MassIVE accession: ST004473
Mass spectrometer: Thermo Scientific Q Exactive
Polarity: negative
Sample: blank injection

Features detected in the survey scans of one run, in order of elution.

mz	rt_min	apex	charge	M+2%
307.096	4.05	2.7e5	-	-
295.096	4.05	2.5e5	-	-
311.151	4.05	2.3e5	-	-
351.122	4.05	2.3e5	-	-
329.125	4.05	2.3e5	-	-
281.104	4.05	2.2e5	-	-
211.098	4.05	2.2e5	-	-
253.108	4.05	2.2e5	-	-
289.093	4.05	1.9e5	-	-
285.207	4.05	1.9e5	-	-
267.124	4.05	1.9e5	-	-
225.113	4.05	1.8e5	-	-
365.137	4.05	1.8e5	-	-
331.177	4.05	1.8e5	-	-
355.213	4.05	1.8e5	-	-
295.059	4.05	1.8e5	-	-
371.172	4.05	1.7e5	-	-
373.187	4.05	1.7e5	-	-
321.111	4.05	1.6e5	-	-
385.188	4.05	1.6e5	-	-
197.118	4.05	1.6e5	-	-
339.145	4.05	1.5e5	-	-
411.348	4.05	1.5e5	-	-
369.169	4.05	1.5e5	-	-
85.030	4.05	1.5e5	-	-
347.172	4.05	1.4e5	-	-
387.167	4.05	1.4e5	-	-
109.066	4.05	1.4e5	-	-
383.148	4.05	1.3e5	-	-
393.133	4.05	1.3e5	-	-
349.106	4.05	1.3e5	-	-
175.061	4.05	1.3e5	-	-
385.151	4.05	1.3e5	-	-
307.132	4.05	1.3e5	-	-
319.096	4.05	1.3e5	-	-
263.142	4.05	1.2e5	-	-
415.198	4.05	1.2e5	-	-
309.172	4.05	1.2e5	-	-
339.183	4.05	1.2e5	-	-
377.137	4.05	1.1e5	-	-
321.075	4.05	1.1e5	-	-
367.153	4.05	1.1e5	-	-
295.120	4.05	1.1e5	-	-
395.112	4.05	1.1e5	-	-
383.208	4.05	1.1e5	-	-
199.134	4.05	9.9e5	1	-
255.160	4.05	6.4e5	1	-
187.098	4.05	6.2e5	-	-
197.082	4.05	6.1e5	-	-
149.061	4.05	4.9e5	-	-
241.031	4.05	4.7e5	-	-
271.155	4.05	4.7e5	-	-
159.103	4.05	4.0e5	-	-
313.166	4.05	3.8e5	-	-
199.061	4.05	3.8e5	-	-
211.134	4.05	3.7e5	-	-
313.131	4.05	3.5e5	-	-
343.177	4.05	3.5e5	-	-
125.061	4.05	3.4e5	-	-
153.092	4.05	3.4e5	-	-
297.171	4.05	3.2e5	-	-
335.127	4.05	2.9e5	-	-
337.106	4.05	2.8e5	-	-
357.156	4.05	2.8e5	-	-
169.087	4.05	2.7e5	-	-
357.192	4.05	2.6e5	-	-
325.202	4.05	2.4e5	-	-
341.161	4.05	2.4e5	-	-
271.192	4.05	2.4e5	-	-
173.082	4.05	2.3e5	-	-
131.071	4.05	2.1e5	-	-
343.213	4.05	2.1e5	-	-
265.085	4.05	2.0e5	-	-
355.177	4.05	1.9e5	-	-
313.239	4.05	1.9e5	-	-
327.218	4.05	1.9e5	-	-
325.167	4.05	1.9e5	-	-
401.182	4.05	1.9e5	-	-
367.117	4.05	1.8e5	-	-
111.045	4.05	1.8e5	-	-
243.028	4.05	1.7e5	-	-
315.254	4.05	1.6e5	-	-
383.317	4.05	1.5e5	-	-
335.091	4.05	1.5e5	-	-
317.161	4.05	1.5e5	-	-
319.132	4.05	1.5e5	-	-
225.150	4.05	1.5e5	-	-
261.098	4.05	1.4e5	-	-
403.199	4.05	1.4e5	-	-
139.077	4.05	1.4e5	-	-
333.147	4.05	1.4e5	-	-
291.137	4.05	1.4e5	-	-
409.164	4.05	1.3e5	-	-
321.148	4.05	1.3e5	-	-
141.092	4.05	1.3e5	-	-
329.234	4.05	1.3e5	-	-
379.117	4.05	1.2e5	-	-
393.169	4.05	1.2e5	-	-
113.025	4.05	1.2e5	-	-
375.168	4.05	1.1e5	-	-
413.219	4.05	1.1e5	-	-
437.159	4.05	1.1e5	-	-
383.172	4.05	1.1e5	-	-
251.124	4.05	1.1e5	-	-
111.082	4.05	1.1e5	-	-
193.087	4.05	1.1e5	-	-
323.163	4.05	1.0e5	-	-
243.124	4.06	1.1e6	1	-
257.140	4.06	8.9e5	1	-
245.103	4.06	6.8e5	-	-
143.071	4.06	6.2e5	-	-
283.155	4.06	5.2e5	-	-
255.124	4.06	5.0e5	-	-
97.066	4.06	3.9e5	-	-
369.301	4.06	3.3e5	-	-
229.181	4.06	2.9e5	-	-
183.066	4.06	2.9e5	-	-
293.080	4.06	2.8e5	-	-
173.118	4.06	2.7e5	-	-
267.064	4.06	2.6e5	-	-
243.197	4.06	2.5e5	-	-
277.121	4.06	2.5e5	-	-
339.086	4.06	2.3e5	-	-
233.103	4.06	2.2e5	-	-
153.056	4.06	2.2e5	-	-
357.229	4.06	2.1e5	-	-
136.892	4.06	2.0e5	-	-
311.187	4.06	1.9e5	-	-
281.140	4.06	1.8e5	-	-
125.097	4.06	1.4e5	-	-
373.152	4.06	1.3e5	-	-
327.109	4.06	1.2e5	-	-
261.134	4.06	1.2e5	-	-
291.101	4.06	1.2e5	-	-
161.082	4.06	1.1e5	-	-
377.173	4.06	1.1e5	-	-
287.223	4.06	1.1e5	-	-
231.088	4.06	9.3e5	-	-
185.118	4.06	6.2e5	-	-
134.895	4.06	6.0e5	-	-
201.113	4.06	5.8e5	-	-
227.129	4.06	4.9e5	-	-
189.041	4.06	4.8e5	-	-
201.077	4.06	3.5e5	-	-
226.122	4.06	2.1e5	-	-
269.080	4.06	2.0e5	-	-
203.093	4.06	2.0e5	-	-
279.101	4.06	1.9e5	-	-
293.117	4.06	1.8e5	-	-
251.069	4.06	1.5e5	-	-
183.103	4.06	1.4e5	-	-
281.080	4.06	1.4e5	-	-
163.040	4.06	1.3e5	-	-
247.083	4.06	1.3e5	-	-
311.091	4.06	1.1e5	-	-
335.108	4.07	1.6e5	-	-
222.011	4.07	1.7e5	-	-
333.111	4.08	4.3e5	-	-
171.066	4.08	2.7e5	-	-
145.014	4.08	2.5e5	-	-
136.077	4.08	1.6e5	-	-
95.025	4.08	1.2e5	-	-
94.981	4.09	1.5e5	-	-
226.005	4.10	1.1e5	-	-
155.002	4.11	1.1e6	-	-
141.017	4.11	7.8e5	-	-
118.970	4.14	1.2e5	-	-
208.935	4.15	1.6e5	-	-
144.870	4.15	1.3e5	-	-
146.867	4.15	1.0e5	-	-
786.335	4.16	1.1e5	-	-
224.008	4.17	2.2e5	-	-
604.997	4.17	1.1e5	-	-
332.916	4.20	1.5e5	-	-
588.660	4.21	1.1e5	-	-
767.336	4.21	1.1e5	-	-
98.967	4.23	5.6e5	-	-
179.038	4.23	1.5e5	-	-
782.341	4.23	1.1e5	-	-
312.909	4.26	1.2e5	-	-
330.919	4.27	3.2e5	-	-
119.017	4.32	1.2e5	-	-
106.041	4.34	4.6e5	-	-
83.025	4.34	1.5e5	-	-
70.927	4.35	1.1e5	-	-
464.321	4.63	1.1e5	-	-
70.965	4.66	1.1e5	-	-
121.031	4.75	1.1e5	-	-
254.939	4.93	1.1e5	-	-
171.103	4.96	1.1e6	1	-
351.122	4.96	1.1e5	-	-
639.667	4.98	1.1e5	-	-
155.108	5.11	1.0e5	-	-
106.041	5.12	1.0e5	-	-
70.927	5.17	1.2e5	-	-
72.923	5.17	1.0e5	-	-
199.098	5.18	3.6e5	-	-
661.329	5.22	1.0e5	-	-
106.041	5.24	2.5e5	-	-
678.331	5.28	1.1e5	-	-
140.922	5.30	1.0e5	-	-
834.012	5.32	1.1e5	-	-
675.668	5.32	1.1e5	-	-
70.927	5.34	1.2e5	-	-
106.041	5.39	2.3e5	-	-
930.762	5.44	1.0e5	-	-
125.061	5.45	1.7e5	-	-
696.330	5.46	1.0e5	-	-
677.665	5.47	1.3e5	-	-
891.009	5.50	1.0e5	-	-
841.001	5.52	1.1e5	-	-
661.328	5.54	1.2e5	-	-
819.008	5.55	1.1e5	-	-
174.964	5.56	1.1e5	-	-
106.041	5.59	1.3e5	-	-
589.327	5.60	1.2e5	-	-
70.965	5.60	1.3e5	-	-
874.672	5.60	1.1e5	-	-
207.043	5.61	1.0e5	-	-
675.003	5.61	1.1e5	-	-
872.675	5.62	1.3e5	-	-
70.927	5.63	1.5e5	-	-
678.997	5.63	1.1e5	-	-
917.511	5.66	1.1e5	-	-
127.077	5.66	2.4e5	-	-
72.923	5.66	1.3e5	-	-
141.030	5.67	1.0e5	-	-
502.319	5.68	1.1e5	-	-
141.029	5.69	1.2e5	-	-
143.027	5.69	1.1e5	-	-
837.673	5.69	1.0e5	-	-
72.963	5.70	1.2e5	-	-
731.001	5.71	1.1e5	-	-
917.011	5.73	1.2e5	-	-
478.660	5.76	1.0e5	-	-
871.344	5.77	1.1e5	-	-
106.041	5.78	2.2e5	-	-
841.001	5.80	1.2e5	1	-
589.992	5.80	1.2e5	-	-
502.319	5.82	1.2e5	-	-
786.001	5.82	1.2e5	-	-
781.008	5.83	1.3e5	-	-
643.661	5.83	1.1e5	-	-
72.923	5.84	1.2e5	-	-
140.924	5.84	1.2e5	-	-
570.993	5.89	2.0e5	-	-
978.017	5.90	1.1e5	-	-
837.673	5.92	1.2e5	-	-
729.337	5.93	1.2e5	-	-
622.665	5.93	1.2e5	-	-
835.509	5.94	1.1e5	-	-
696.332	5.95	1.2e5	-	-
979.348	5.96	1.1e5	-	-
916.512	5.98	1.2e5	-	-
70.927	5.99	1.4e5	-	-
72.923	5.99	1.1e5	-	-
140.924	5.99	1.1e5	-	-
675.002	6.00	1.2e5	-	-
917.012	6.00	1.2e5	-	-
599.492	6.01	1.2e5	-	-
918.509	6.02	1.2e5	-	-
905.258	6.03	1.1e5	-	-
675.669	6.03	1.5e5	-	-
891.009	6.05	1.2e5	-	-
892.007	6.05	1.1e5	-	-
799.343	6.06	1.1e5	-	-
695.665	6.07	1.2e5	-	-
839.504	6.08	1.3e5	-	-
980.013	6.10	1.2e5	-	-
904.759	6.12	1.1e5	-	-
498.659	6.12	1.1e5	-	-
106.041	6.15	2.4e5	-	-
837.507	6.15	2.3e5	-	-
784.004	6.16	1.5e5	-	-
919.507	6.16	1.0e5	2	-
585.998	6.18	1.3e5	-	-
603.666	6.19	1.1e5	-	-
925.677	6.19	1.0e5	-	-
390.987	6.20	1.4e5	-	-
892.507	6.21	1.1e5	-	-
903.261	6.22	1.1e5	-	-
140.922	6.24	1.3e5	-	-
142.918	6.24	1.3e5	-	-
129.014	6.24	1.2e5	-	-
892.007	6.24	1.1e5	-	-
731.001	6.25	1.5e5	-	-
274.483	6.27	2.6e5	-	-
597.495	6.27	2.1e5	-	-
932.259	6.27	1.2e5	-	-
644.327	6.27	1.2e5	-	-
768.001	6.27	1.9e5	-	-
978.682	6.27	1.3e5	-	-
424.991	6.27	1.1e5	-	-
926.344	6.27	1.1e5	-	-
676.334	6.28	1.6e5	-	-
533.659	6.28	1.3e5	-	-
143.027	6.29	1.5e5	-	-
555.322	6.29	1.2e5	-	-
446.653	6.29	4.0e5	-	-
891.509	6.29	1.3e5	-	-
932.758	6.29	1.2e5	-	-
379.491	6.29	1.1e5	-	-
729.003	6.29	1.0e5	-	-
696.665	6.30	4.2e5	-	-
946.010	6.30	1.7e5	-	-
486.496	6.30	1.3e5	-	-
478.660	6.30	1.2e5	-	-
447.985	6.31	1.7e5	-	-
834.012	6.31	1.6e5	-	-
534.991	6.31	1.0e5	-	-
819.673	6.33	1.2e5	-	-
943.014	6.33	1.1e5	-	-
518.989	6.33	2.4e5	-	-
70.965	6.33	1.8e5	-	-
980.680	6.33	1.3e5	-	-
72.963	6.33	1.3e5	-	-
143.028	6.33	1.2e5	-	-
569.995	6.34	1.8e5	-	-
70.927	6.34	1.7e5	-	-
919.008	6.34	1.4e5	-	-
839.503	6.34	1.4e5	-	-
905.259	6.34	1.1e5	-	-
731.500	6.34	1.2e5	-	-
927.010	6.35	1.2e5	-	-
695.000	6.35	1.1e5	-	-
768.666	6.36	1.2e5	-	-
728.669	6.36	1.2e5	-	-
903.760	6.36	1.2e5	-	-
838.338	6.36	1.1e5	-	-
871.344	6.36	1.1e5	-	-
659.332	6.36	2.9e5	-	-
818.341	6.36	1.2e5	-	-
588.661	6.37	2.1e5	-	-
944.677	6.38	1.1e5	-	-
607.660	6.40	1.7e5	-	-
514.994	6.41	3.0e5	-	-
874.007	6.41	1.6e5	-	-
821.004	6.41	1.3e5	-	-
440.482	6.42	1.1e5	-	-
478.660	6.42	1.3e5	-	-
435.489	6.43	7.0e5	-	-
98.949	6.43	2.9e5	-	-
836.010	6.44	5.1e5	-	-
175.001	6.44	1.1e5	-	-
106.041	6.45	4.1e5	-	-
479.326	6.45	2.3e5	-	-
732.665	6.45	1.4e5	-	-
424.991	6.45	1.2e5	-	-
764.007	6.45	1.2e5	-	-
728.005	6.45	1.1e5	-	-
603.665	6.45	1.1e5	-	-
585.998	6.46	1.2e5	-	-
841.335	6.46	1.1e5	-	-
730.668	6.47	1.7e5	-	-
926.345	6.47	1.1e5	-	-
694.668	6.47	5.6e5	-	-
72.923	6.48	1.5e5	-	-
549.996	6.48	1.8e5	-	-
835.509	6.48	1.4e5	-	-
142.919	6.49	1.3e5	-	-
876.004	6.49	1.2e5	-	-
642.330	6.50	2.6e5	-	-
834.677	6.50	2.1e5	-	-
764.007	6.50	1.5e5	-	-
942.015	6.50	1.3e5	-	-
871.344	6.51	1.1e5	-	-
70.965	6.51	1.7e5	-	-
495.662	6.51	1.0e5	-	-
623.331	6.52	1.8e5	-	-
545.490	6.52	1.6e5	-	-
678.331	6.52	1.4e5	-	-
468.981	6.52	1.2e5	-	-
782.341	6.52	2.4e5	-	-
926.344	6.52	1.0e5	-	-
319.241	6.53	2.3e5	-	-
502.319	6.53	1.6e5	-	-
695.666	6.53	1.2e5	-	-
515.993	6.53	8.9e5	-	-
517.990	6.53	7.7e5	-	-
516.658	6.53	4.7e5	-	-
480.657	6.53	4.0e5	-	-
515.327	6.53	3.2e5	-	-
408.655	6.53	2.2e5	-	-
642.996	6.53	1.9e5	-	-
639.667	6.53	1.5e5	-	-
730.502	6.53	1.3e5	-	-
944.678	6.53	1.2e5	-	-
943.013	6.53	1.1e5	-	-
517.324	6.54	4.2e5	-	-
300.985	6.54	3.3e5	-	-
518.655	6.54	2.9e5	-	-
542.494	6.54	2.7e5	-	-
604.997	6.54	2.0e5	-	-
555.322	6.54	1.6e5	-	-
643.662	6.54	1.6e5	-	-
729.336	6.54	1.6e5	-	-
799.343	6.54	1.4e5	-	-
430.317	6.54	1.3e5	-	-
932.758	6.54	1.1e5	-	-
100.946	6.54	1.1e5	-	-
